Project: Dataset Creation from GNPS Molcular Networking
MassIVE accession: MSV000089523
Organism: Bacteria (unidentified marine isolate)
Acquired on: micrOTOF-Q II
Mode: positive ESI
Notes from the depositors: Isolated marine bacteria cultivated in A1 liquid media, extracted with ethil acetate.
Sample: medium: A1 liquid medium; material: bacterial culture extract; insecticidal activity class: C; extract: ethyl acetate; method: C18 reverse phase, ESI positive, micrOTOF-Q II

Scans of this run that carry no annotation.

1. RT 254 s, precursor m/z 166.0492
mass <- c(66.0263, 90.0337, 93.0551, 94.0569, 94.9861, 103.0523, 104.0431, 105.0703, 106.0571, 107.0611, 108.0439, 109.0397, 120.0635, 122.0030, 124.0634, 125.1033, 126.0511, 130.0658, 137.1008, 144.1209, 146.1448)
intensity <- c(4, 30, 26, 36, 38, 27, 23, 66, 32, 24, 100, 35, 37, 37, 53, 84, 25, 32, 15, 22, 25)

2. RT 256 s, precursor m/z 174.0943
mass <- c(102.0440, 103.0510, 104.0486, 128.0487, 129.0531, 130.0637, 131.0684, 158.0594, 159.0664, 174.0965)
intensity <- c(10, 40, 2, 3, 3, 100, 8, 7, 3, 3)

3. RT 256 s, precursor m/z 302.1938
mass <- c(91.0517, 95.0755, 102.0882, 103.1031, 123.1104, 124.1191, 130.0684, 302.1948)
intensity <- c(2, 2, 95, 3, 5, 5, 3, 100)

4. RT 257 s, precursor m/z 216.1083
mass <- c(102.0428, 103.0514, 128.0509, 130.0642, 131.0665, 158.0611, 159.0644)
intensity <- c(3, 16, 2, 100, 6, 13, 3)

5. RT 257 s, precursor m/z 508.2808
mass <- c(95.0641, 100.0796, 110.0575, 112.0722, 126.0860, 130.0522, 154.0827, 158.0741, 263.1597, 264.1515, 273.1366, 277.1519, 278.1353, 317.1260, 318.1276, 332.0549, 335.9954, 337.1971, 338.1961, 339.2006, 506.2404, 508.2854)
intensity <- c(4, 4, 4, 4, 4, 4, 5, 4, 4, 4, 5, 4, 4, 25, 16, 3, 3, 17, 8, 4, 5, 100)

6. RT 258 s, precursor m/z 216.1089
mass <- c(102.0439, 103.0508, 128.0514, 130.0638, 131.0677, 158.0610)
intensity <- c(3, 19, 2, 100, 5, 12)

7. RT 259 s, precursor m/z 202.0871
mass <- c(100.0714, 102.0461, 103.0527, 104.0483, 105.0613, 106.0619, 113.9975, 115.0538, 116.0593, 117.0592, 120.0621, 121.0709, 123.0759, 124.0880, 128.0560, 130.0685, 131.0596, 133.0750, 142.0619, 143.0694, 144.0726, 145.1121)
intensity <- c(26, 7, 24, 12, 10, 7, 7, 98, 59, 25, 9, 7, 100, 10, 13, 18, 21, 8, 18, 64, 8, 7)

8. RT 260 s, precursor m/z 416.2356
mass <- c(100.0720, 110.0558, 118.0844, 128.0824, 130.0546, 171.1142, 271.0944, 271.1794, 286.0444, 296.0060, 297.1119, 311.1476, 334.1074, 339.0871, 357.0911, 363.2137, 370.1625, 377.0378, 396.1372, 398.0972, 414.2134, 416.2367)
intensity <- c(3, 11, 5, 3, 4, 4, 4, 3, 3, 3, 3, 3, 4, 3, 4, 3, 3, 5, 3, 3, 3, 100)

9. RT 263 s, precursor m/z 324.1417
mass <- c(95.0564, 97.0286, 106.0585, 108.0627, 109.0269, 110.0776, 111.0708, 130.0601, 131.0612, 132.0709, 143.0721, 146.0692, 164.0497, 195.0848, 246.0474, 279.1089, 284.1063, 296.1822, 306.1208, 308.1233, 322.1432, 324.1465)
intensity <- c(7, 10, 5, 6, 5, 14, 6, 15, 5, 11, 7, 15, 6, 5, 5, 9, 6, 9, 12, 8, 8, 100)

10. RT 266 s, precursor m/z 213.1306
mass <- c(94.0622, 95.0541, 97.0748, 98.0599, 103.0512, 108.0772, 110.0810, 113.0679, 120.0859, 121.0705, 122.0859, 123.0914, 124.0886, 128.0479, 130.0656, 131.0542, 135.0942, 139.1338, 147.0853, 149.1142, 149.1581, 158.0604)
intensity <- c(17, 17, 17, 14, 37, 10, 11, 41, 13, 12, 25, 52, 9, 10, 100, 12, 48, 10, 11, 10, 9, 13)

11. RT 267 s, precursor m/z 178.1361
mass <- c(93.0524, 97.0704, 102.0466, 103.0515, 104.0544, 106.0526, 108.0779, 109.0720, 117.0538, 119.0578, 120.0601, 121.0742, 123.0889, 129.0536, 130.0624, 131.0686, 132.0666, 133.0612, 135.0917, 158.0585, 159.0630, 178.1335)
intensity <- c(8, 5, 5, 67, 8, 8, 18, 12, 5, 6, 6, 12, 5, 6, 100, 39, 4, 4, 14, 14, 6, 35)

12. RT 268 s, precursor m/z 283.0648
mass <- c(93.0440, 95.0543, 103.0561, 105.0368, 106.0548, 107.0626, 108.0491, 109.0802, 110.0695, 115.0546, 120.0766, 122.0666, 123.0758, 124.0790, 130.0626, 133.0563, 254.1332, 257.1417, 265.0657, 266.1263, 267.1098, 268.1110)
intensity <- c(19, 10, 21, 5, 4, 4, 4, 7, 100, 4, 31, 21, 25, 6, 11, 7, 4, 16, 14, 4, 6, 12)

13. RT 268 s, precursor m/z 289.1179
mass <- c(97.9918, 103.0579, 104.0511, 107.0560, 108.0782, 110.0739, 114.0698, 117.0512, 118.0648, 126.0483, 130.0589, 132.0817, 137.0548, 140.0418, 154.0618, 171.0867, 173.0319, 202.0863, 261.0354, 270.1140, 272.1225, 287.1194)
intensity <- c(28, 17, 22, 18, 20, 19, 18, 44, 18, 20, 100, 33, 21, 17, 35, 21, 16, 14, 13, 24, 19, 22)

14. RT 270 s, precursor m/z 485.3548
mass <- c(102.0892, 103.0900, 122.0869, 123.1131, 133.0756, 223.0902, 256.0509, 277.1329, 286.1499, 290.1800, 300.0677, 302.1998, 314.1541, 324.0957, 336.3652, 385.1291, 426.3267, 441.1612, 454.2898, 466.1670, 483.2106, 485.3595)
intensity <- c(21, 2, 3, 2, 2, 2, 3, 3, 2, 2, 2, 2, 2, 2, 2, 2, 2, 2, 2, 2, 2, 100)

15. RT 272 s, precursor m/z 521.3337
mass <- c(102.0879, 103.1100, 229.1447, 275.1298, 294.0331, 350.0119, 484.9262, 485.3564, 486.3570, 486.5186, 519.6198)
intensity <- c(25, 2, 2, 2, 2, 2, 3, 100, 22, 3, 2)

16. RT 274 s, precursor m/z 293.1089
mass <- c(93.0620, 100.0088, 108.0526, 109.0596, 115.0480, 116.0502, 134.0723, 137.0565, 143.0663, 147.0640, 156.0676, 234.7490, 257.0977, 262.0927, 263.0865, 264.1108, 273.1505, 274.0851, 274.1762, 276.0602, 277.1243, 291.1320)
intensity <- c(18, 16, 18, 18, 18, 32, 14, 13, 19, 12, 19, 14, 12, 100, 28, 25, 17, 37, 19, 11, 9, 26)

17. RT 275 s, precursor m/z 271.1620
mass <- c(94.0552, 98.0626, 103.0498, 109.0789, 111.0409, 111.0972, 112.0523, 114.0498, 115.0614, 119.0470, 128.0778, 129.0499, 130.0685, 131.0576, 139.1325, 143.0712, 158.0639, 169.1418, 252.1459, 255.1236, 256.0330, 269.1181)
intensity <- c(24, 27, 22, 100, 51, 34, 32, 24, 21, 11, 28, 19, 96, 38, 31, 64, 18, 19, 23, 21, 10, 53)

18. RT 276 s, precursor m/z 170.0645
mass <- c(95.0565, 97.0043, 98.0158, 99.0041, 100.0811, 106.0570, 114.9757, 122.0073, 125.0634, 138.0830, 138.9813, 139.0547, 141.1292, 152.0466)
intensity <- c(50, 100, 45, 81, 37, 55, 8, 30, 45, 27, 11, 26, 6, 42)

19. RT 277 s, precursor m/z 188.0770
mass <- c(94.0591, 97.0068, 99.0222, 100.0225, 103.0526, 104.0482, 106.0642, 107.0702, 108.0804, 111.0228, 112.0206, 113.0273, 121.0083, 124.0231, 130.0625, 138.0378, 139.0430, 140.0524, 141.0466, 152.0508, 170.0639, 171.0693)
intensity <- c(15, 100, 78, 5, 17, 7, 85, 70, 11, 6, 14, 12, 6, 7, 38, 50, 84, 87, 11, 31, 73, 12)

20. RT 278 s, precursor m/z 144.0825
mass <- c(88.9589, 89.8885, 90.0433, 91.0500, 99.0121, 100.0171, 102.0384, 103.0426, 106.0228, 112.0194, 113.0278, 115.0533, 116.0577, 117.0555, 118.0601, 126.0306, 128.0529, 129.0542, 144.0793)
intensity <- c(2, 3, 29, 22, 8, 22, 22, 10, 9, 17, 49, 64, 38, 15, 13, 9, 17, 13, 100)

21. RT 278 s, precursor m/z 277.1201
mass <- c(91.0501, 92.0589, 103.0516, 106.0589, 107.0450, 113.0322, 117.0754, 118.0623, 119.0538, 120.0496, 130.0583, 131.0708, 136.0715, 137.0726, 144.0675, 147.0856, 171.0686, 258.1177, 260.1687, 261.1248, 275.1432, 277.1178)
intensity <- c(28, 8, 19, 8, 54, 7, 9, 7, 28, 9, 8, 19, 18, 10, 14, 17, 16, 15, 10, 10, 42, 100)

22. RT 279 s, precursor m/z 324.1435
mass <- c(93.0386, 94.0552, 95.0537, 103.0529, 108.0575, 110.0689, 111.0711, 122.0720, 130.0653, 131.0621, 134.0603, 262.0965, 281.1499, 290.1531, 294.1359, 296.1478, 297.1443, 304.1056, 307.1195, 308.1168, 322.1507, 324.1448)
intensity <- c(3, 2, 5, 4, 2, 27, 4, 6, 20, 3, 1, 1, 2, 2, 1, 7, 3, 1, 3, 3, 2, 100)

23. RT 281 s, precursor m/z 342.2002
mass <- c(104.0429, 105.0318, 107.0618, 109.0724, 110.0562, 111.0496, 115.0762, 121.0732, 125.0541, 130.0597, 154.0862, 270.0180, 273.1133, 290.0931, 293.1822, 324.1988, 325.1401, 326.1257, 327.1671, 328.9475, 340.1296, 342.1957)
intensity <- c(4, 6, 4, 7, 6, 5, 4, 4, 6, 11, 7, 7, 5, 4, 5, 8, 10, 5, 6, 4, 24, 100)

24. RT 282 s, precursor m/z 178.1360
mass <- c(93.0512, 94.0610, 97.0737, 102.0412, 103.0516, 104.0519, 106.0609, 107.0636, 108.0774, 109.0747, 121.0735, 122.0737, 123.0873, 130.0650, 131.0677, 133.0756, 134.0849, 135.0909, 136.0890, 137.1035, 158.0596, 178.1362)
intensity <- c(8, 11, 13, 14, 35, 22, 16, 15, 52, 25, 36, 8, 15, 100, 48, 13, 10, 29, 9, 13, 8, 81)

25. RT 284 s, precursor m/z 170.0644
mass <- c(75.0892, 84.0724, 94.0597, 97.0088, 98.0931, 98.9141, 99.0236, 99.8551, 102.0390, 107.0509, 110.0584, 112.0302, 126.0824, 139.0351)
intensity <- c(28, 32, 100, 40, 36, 18, 55, 17, 17, 24, 40, 38, 34, 27)

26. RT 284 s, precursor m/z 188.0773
mass <- c(94.0596, 97.0053, 98.0108, 99.0224, 100.0314, 101.0173, 102.0448, 104.0442, 106.0654, 107.0713, 112.0225, 115.0636, 118.0659, 128.0482, 130.0689, 138.0378, 139.0442, 140.0482, 141.0610, 146.0874, 152.0590, 170.0612)
intensity <- c(23, 68, 10, 91, 5, 6, 5, 11, 100, 67, 10, 5, 6, 5, 12, 46, 72, 51, 8, 5, 19, 52)

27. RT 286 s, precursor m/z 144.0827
mass <- c(91.0478, 102.0424, 103.0445, 112.0355, 113.0219, 114.0262, 115.0519, 116.0554, 126.0320, 134.0144)
intensity <- c(12, 13, 11, 10, 38, 4, 100, 15, 13, 14)

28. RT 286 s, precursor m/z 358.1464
mass <- c(92.0496, 103.0502, 107.0457, 109.9835, 130.0608, 136.0552, 158.0611, 266.1759, 271.0410, 290.0466, 293.1062, 298.0581, 299.1178, 301.1284, 316.1170, 325.1378, 326.1472, 340.1618, 341.1224, 356.1640, 356.2733, 358.1488)
intensity <- c(14, 14, 32, 17, 100, 14, 23, 19, 20, 20, 15, 22, 17, 16, 15, 17, 16, 27, 23, 26, 18, 46)

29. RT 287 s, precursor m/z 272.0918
mass <- c(93.0492, 99.0247, 103.0531, 113.0646, 115.0470, 120.0788, 124.0817, 126.0899, 128.0553, 129.0511, 130.0630, 131.0678, 134.0520, 143.0639, 145.0866, 156.0723, 158.0548, 159.1066, 224.0782, 253.1178, 254.0374, 270.1449)
intensity <- c(7, 6, 20, 6, 12, 7, 6, 5, 10, 10, 100, 12, 16, 11, 6, 13, 15, 12, 6, 6, 8, 8)

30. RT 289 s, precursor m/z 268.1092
mass <- c(91.0523, 95.0554, 98.0524, 99.0799, 101.0511, 102.0469, 103.0532, 105.0609, 110.0613, 111.0597, 115.0524, 122.0691, 123.0673, 131.0670, 135.0981, 136.0376, 143.0731, 154.0647, 155.0603, 158.0604, 174.9696, 195.0917)
intensity <- c(36, 27, 33, 33, 36, 39, 28, 39, 30, 27, 37, 36, 70, 36, 33, 34, 29, 100, 36, 30, 29, 36)

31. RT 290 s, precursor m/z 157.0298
mass <- c(94.0395, 102.0461, 103.0485, 104.0552, 119.0412, 123.9976, 125.0018, 128.0473, 129.0497, 130.0637, 131.0816, 140.0199)
intensity <- c(6, 42, 44, 14, 5, 5, 6, 10, 8, 100, 15, 4)

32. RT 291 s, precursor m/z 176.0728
mass <- c(102.0429, 103.0513, 104.0536, 108.0786, 118.0649, 120.0785, 121.0740, 128.0479, 129.0553, 130.0644, 131.0671, 135.0916, 158.0591, 176.0752)
intensity <- c(11, 45, 7, 3, 2, 3, 2, 4, 5, 100, 15, 2, 13, 2)

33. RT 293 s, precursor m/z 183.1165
mass <- c(94.0623, 95.0690, 96.0399, 106.0642, 107.0595, 108.0777, 109.0982, 110.0834, 113.0345, 115.0492, 116.0472, 117.0600, 120.0736, 121.0748, 122.0772, 123.0894, 131.0679, 133.0728, 135.0856, 136.0930, 139.0866, 166.1128)
intensity <- c(15, 15, 17, 26, 52, 25, 15, 16, 18, 18, 18, 17, 15, 56, 37, 100, 18, 18, 65, 15, 24, 15)

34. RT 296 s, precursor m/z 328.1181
mass <- c(94.0634, 96.0492, 103.0521, 111.0944, 112.0145, 115.0598, 117.0511, 118.0645, 119.0698, 123.0786, 124.0547, 130.0705, 145.0736, 170.0638, 173.1060, 292.1151, 293.1223, 300.0563, 309.1312, 309.2188, 311.1660, 326.1533)
intensity <- c(16, 22, 24, 18, 23, 18, 17, 50, 17, 100, 19, 25, 20, 16, 17, 17, 21, 22, 18, 25, 66, 60)

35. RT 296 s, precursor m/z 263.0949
mass <- c(94.0426, 95.0497, 96.0409, 98.0506, 100.0682, 105.0621, 106.0623, 112.0197, 115.0559, 119.0361, 120.0698, 122.0747, 123.0822, 124.0839, 126.0569, 130.0621, 136.0738, 144.0445, 154.0579, 155.0547, 158.0593, 261.1307)
intensity <- c(12, 23, 13, 12, 24, 29, 10, 10, 14, 11, 9, 74, 71, 10, 10, 21, 9, 9, 10, 9, 12, 100)

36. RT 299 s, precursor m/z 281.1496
mass <- c(94.0615, 96.0553, 103.0511, 104.0481, 109.0753, 117.0621, 118.0568, 120.0702, 121.1028, 122.0627, 125.0720, 129.0802, 130.0635, 131.0602, 137.0436, 137.0968, 147.0901, 158.0507, 159.0378, 253.1036, 264.1171, 279.1242)
intensity <- c(15, 8, 25, 9, 11, 15, 12, 10, 12, 15, 11, 11, 100, 18, 8, 8, 10, 10, 8, 8, 19, 29)

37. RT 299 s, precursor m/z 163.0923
mass <- c(90.0487, 91.0347, 93.0192, 96.0679, 103.0637, 105.0660, 106.0767, 107.0660, 118.0614, 120.0527, 123.0114, 152.0798)
intensity <- c(19, 21, 8, 21, 18, 100, 14, 26, 13, 29, 19, 15)

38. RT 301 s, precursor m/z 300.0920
mass <- c(91.0563, 100.0839, 108.0401, 108.0908, 117.0680, 118.0576, 123.0522, 129.0603, 133.0776, 136.0714, 144.0801, 156.0776, 158.0589, 159.0525, 265.1452, 271.1234, 280.0895, 281.1084, 282.0989, 283.1192, 284.1176, 298.0688)
intensity <- c(46, 39, 41, 43, 40, 38, 59, 42, 35, 100, 39, 81, 54, 43, 43, 37, 40, 57, 72, 57, 57, 48)

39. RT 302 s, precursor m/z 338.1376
mass <- c(103.0523, 112.0188, 117.0492, 123.0781, 130.0612, 136.0739, 158.0594, 159.0632, 176.0750, 266.0874, 276.1427, 277.0959, 278.1031, 279.0754, 297.1082, 310.1642, 311.1552, 318.1534, 320.0731, 321.1429, 322.1375, 336.1351)
intensity <- c(5, 7, 9, 9, 27, 8, 16, 7, 6, 6, 10, 100, 21, 8, 5, 9, 5, 7, 9, 6, 7, 9)

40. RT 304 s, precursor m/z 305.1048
mass <- c(94.0462, 95.0218, 97.0090, 98.0084, 105.0470, 110.0886, 112.0675, 122.0661, 123.0800, 130.0647, 138.0357, 158.0607, 165.0337, 187.0777, 258.1723, 272.0915, 277.1102, 278.1058, 286.1189, 288.1147, 303.1394, 305.1048)
intensity <- c(3, 3, 3, 2, 3, 4, 6, 9, 11, 9, 3, 3, 3, 3, 4, 3, 46, 11, 4, 6, 7, 100)

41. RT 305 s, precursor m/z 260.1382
mass <- c(90.0374, 95.0563, 97.0787, 107.0477, 109.0814, 110.0568, 112.0345, 115.0480, 116.0521, 117.0560, 118.0598, 126.0398, 130.0616, 132.0829, 134.0604, 146.0590, 148.1139, 170.0733, 183.0751, 242.1154, 258.1063, 260.1371)
intensity <- c(7, 7, 5, 18, 6, 12, 7, 9, 8, 9, 11, 6, 34, 11, 7, 7, 6, 6, 7, 7, 9, 100)

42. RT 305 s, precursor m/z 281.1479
mass <- c(94.0599, 106.0615, 107.0555, 108.0628, 111.1015, 116.0546, 117.0521, 122.0711, 125.0744, 128.0441, 130.0624, 131.0816, 132.0780, 145.9353, 146.0516, 147.0821, 153.0649, 156.0786, 158.0634, 265.0899, 279.1408, 281.1445)
intensity <- c(8, 4, 7, 5, 3, 4, 7, 4, 8, 5, 17, 3, 4, 4, 7, 5, 4, 4, 5, 5, 10, 100)

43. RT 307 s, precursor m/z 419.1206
mass <- c(110.9992, 111.0644, 113.0275, 122.0637, 130.0619, 131.0655, 146.0948, 149.1089, 158.0587, 159.0643, 160.0665, 254.0910, 269.0881, 270.1319, 271.0827, 272.0947, 274.1326, 306.1285, 345.0966, 416.9721, 417.2382, 419.1151)
intensity <- c(12, 11, 32, 12, 83, 15, 12, 10, 23, 27, 12, 14, 13, 10, 100, 73, 20, 11, 12, 10, 92, 40)

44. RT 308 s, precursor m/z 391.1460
mass <- c(101.0706, 110.0717, 115.0514, 123.0823, 130.0636, 137.0770, 146.0767, 237.1076, 251.1657, 257.1043, 260.1538, 277.1345, 279.0870, 280.0863, 299.0981, 300.0995, 301.1178, 312.9991, 373.1397, 374.1335, 376.1604, 389.2052)
intensity <- c(40, 100, 31, 59, 52, 34, 28, 33, 37, 30, 31, 32, 39, 28, 46, 48, 36, 31, 90, 42, 31, 54)

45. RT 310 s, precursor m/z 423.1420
mass <- c(110.0717, 111.0179, 113.0649, 123.0823, 129.0540, 140.9807, 265.0946, 266.0907, 269.1133, 272.0991, 274.1180, 278.0215, 278.1339, 279.0833, 280.0700, 306.1504, 348.1204, 372.0499, 378.1365, 383.1058, 400.0474, 403.1466)
intensity <- c(7, 7, 8, 6, 5, 6, 7, 100, 6, 5, 6, 6, 12, 12, 5, 5, 5, 7, 5, 7, 5, 6)

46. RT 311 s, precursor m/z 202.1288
mass <- c(90.0362, 92.0443, 101.0616, 102.0423, 103.0527, 104.0542, 105.0578, 115.0522, 116.0561, 117.0555, 125.0551, 127.0745, 128.0518, 130.0607, 131.0603, 135.0880, 143.0728, 153.0340, 159.0894, 167.0733, 168.0975, 202.1296)
intensity <- c(9, 12, 14, 24, 17, 11, 16, 100, 22, 30, 9, 8, 19, 16, 19, 9, 61, 11, 9, 41, 13, 13)

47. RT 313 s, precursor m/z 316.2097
mass <- c(99.0377, 100.0693, 109.0495, 110.0777, 115.0474, 117.1056, 130.0640, 131.0623, 158.0589, 159.0628, 258.0797, 265.0872, 269.1084, 281.0913, 283.1064, 284.0906, 298.1128, 299.1140, 299.9592, 300.0938, 301.1169, 316.2117)
intensity <- c(12, 3, 4, 4, 6, 3, 26, 7, 8, 3, 3, 8, 4, 3, 8, 5, 4, 17, 3, 9, 30, 100)

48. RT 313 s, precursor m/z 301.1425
mass <- c(103.0538, 105.0297, 107.0510, 115.0530, 117.0701, 119.0842, 129.0538, 130.0629, 131.0604, 136.0930, 140.0670, 142.0603, 143.0710, 144.0833, 146.0477, 158.0639, 160.0749, 264.1059, 267.0893, 282.1068, 283.1497, 285.0553)
intensity <- c(21, 15, 14, 8, 16, 7, 14, 100, 19, 7, 11, 7, 11, 47, 13, 25, 12, 7, 10, 10, 14, 7)

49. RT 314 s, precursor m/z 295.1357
mass <- c(94.0536, 97.0752, 104.0682, 105.0501, 107.0614, 108.0935, 109.0734, 118.0629, 132.0593, 136.0789, 139.0758, 145.0779, 146.0821, 147.0645, 148.1123, 154.0215, 163.0820, 271.0616, 277.1134, 279.1045, 293.0376, 293.1411)
intensity <- c(27, 40, 29, 55, 36, 58, 53, 56, 36, 30, 36, 45, 27, 54, 40, 29, 100, 39, 33, 78, 28, 57)

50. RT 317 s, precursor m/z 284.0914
mass <- c(82.0461, 103.0533, 107.0583, 109.0803, 112.0360, 113.0705, 115.0626, 129.0619, 130.0632, 131.0643, 132.0679, 140.0660, 154.0457, 155.0787, 158.0577, 159.0678, 170.0640, 265.0680, 266.0823, 267.1213, 268.1126, 282.1248)
intensity <- c(4, 6, 3, 8, 4, 3, 4, 4, 100, 13, 5, 3, 4, 3, 16, 12, 3, 4, 6, 7, 4, 8)

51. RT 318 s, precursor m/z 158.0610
mass <- c(89.0456, 101.9426, 102.0430, 103.0557, 112.1055, 115.0559, 128.0517, 130.0640, 131.0624, 132.8546, 139.0521)
intensity <- c(6, 2, 48, 38, 10, 16, 7, 100, 15, 8, 11)

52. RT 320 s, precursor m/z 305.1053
mass <- c(94.0521, 97.0150, 107.0617, 108.0519, 109.0596, 110.0647, 111.0253, 122.0711, 123.0759, 124.0871, 130.0624, 138.0403, 259.1095, 260.0898, 277.1131, 278.1122, 279.1052, 287.0950, 303.1419, 305.1053)
intensity <- c(2, 2, 2, 1, 1, 4, 2, 6, 10, 3, 2, 3, 2, 2, 47, 8, 3, 2, 1, 100)

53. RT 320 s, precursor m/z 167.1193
mass <- c(94.0434, 96.0874, 102.0385, 105.0564, 106.0660, 107.0411, 107.0936, 108.0748, 109.0819, 110.0874, 111.0573, 111.9998, 115.0663, 116.0449, 121.0808, 123.0848, 130.0617, 132.0481, 135.0880, 136.1085, 137.1144, 149.1031)
intensity <- c(34, 29, 29, 29, 45, 24, 25, 90, 45, 22, 26, 22, 100, 22, 58, 70, 25, 27, 43, 30, 92, 70)

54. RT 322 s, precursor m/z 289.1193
mass <- c(46.9475, 94.0692, 96.0785, 103.0527, 108.0527, 111.0470, 115.0524, 123.0768, 130.0702, 131.0635, 140.0448, 146.0536, 154.0630, 155.0678, 167.0769, 241.0845, 269.1426, 271.1091, 272.1247, 273.1213, 287.1519, 289.1218)
intensity <- c(2, 2, 5, 4, 3, 2, 6, 5, 4, 2, 4, 2, 3, 3, 2, 2, 2, 28, 8, 2, 26, 100)

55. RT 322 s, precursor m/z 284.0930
mass <- c(103.0493, 106.0726, 109.0777, 110.0507, 112.0747, 113.0156, 121.0686, 123.0733, 129.0647, 130.0628, 131.0580, 133.0962, 135.0522, 142.0620, 143.0688, 158.0555, 159.0620, 265.0917, 267.0945, 267.1607, 268.0920, 282.1073)
intensity <- c(5, 5, 4, 6, 5, 7, 8, 6, 7, 100, 5, 5, 5, 8, 14, 32, 6, 6, 7, 11, 6, 18)

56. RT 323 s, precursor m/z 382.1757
mass <- c(89.0530, 91.0554, 96.0434, 99.0525, 122.0630, 127.0427, 130.0616, 133.0829, 151.1162, 158.0596, 171.1170, 179.0160, 256.1289, 289.1122, 296.1007, 312.1068, 323.1449, 363.2145, 363.3020, 364.1603, 367.1433, 380.1782)
intensity <- c(24, 21, 23, 22, 34, 19, 75, 18, 23, 75, 17, 19, 17, 23, 32, 20, 17, 19, 21, 23, 19, 100)

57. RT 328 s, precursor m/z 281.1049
mass <- c(106.0514, 107.0607, 108.0520, 115.0283, 120.0790, 130.0604, 131.0608, 132.0631, 133.0667, 145.0739, 147.0912, 148.0949, 263.0968, 264.0862, 265.0922, 279.1258, 281.1068)
intensity <- c(4, 2, 2, 2, 8, 2, 7, 18, 5, 2, 75, 17, 14, 4, 2, 4, 100)

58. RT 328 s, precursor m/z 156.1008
mass <- c(75.0704, 91.0416, 92.9234, 98.0516, 102.0464, 103.0489, 103.9506, 105.9943, 109.0554, 110.0871, 111.0957, 129.0541, 129.9443, 130.0612, 135.0296, 135.9975)
intensity <- c(3, 7, 5, 11, 64, 42, 4, 4, 3, 7, 7, 20, 5, 100, 9, 4)

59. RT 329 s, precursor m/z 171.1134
mass <- c(91.0487, 95.0569, 98.0905, 102.0420, 102.8666, 103.0402, 105.0432, 112.0349, 114.0883, 115.0557, 117.0566, 118.0573, 122.0549, 128.0580, 129.0563, 130.0578, 131.0472, 133.0504, 144.0762, 155.0914)
intensity <- c(50, 56, 8, 100, 3, 19, 25, 7, 24, 8, 12, 10, 7, 21, 44, 5, 8, 9, 8, 8)

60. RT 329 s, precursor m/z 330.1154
mass <- c(103.0501, 108.0764, 109.0277, 110.0758, 111.0791, 115.0612, 120.0450, 122.0743, 123.0635, 130.0652, 131.0608, 132.0419, 158.0547, 268.9404, 269.0952, 270.0585, 271.1270, 281.2054, 296.1169, 313.1366, 314.1179, 328.1393)
intensity <- c(12, 5, 5, 5, 5, 5, 6, 7, 5, 100, 11, 5, 14, 5, 5, 5, 6, 5, 8, 5, 8, 6)
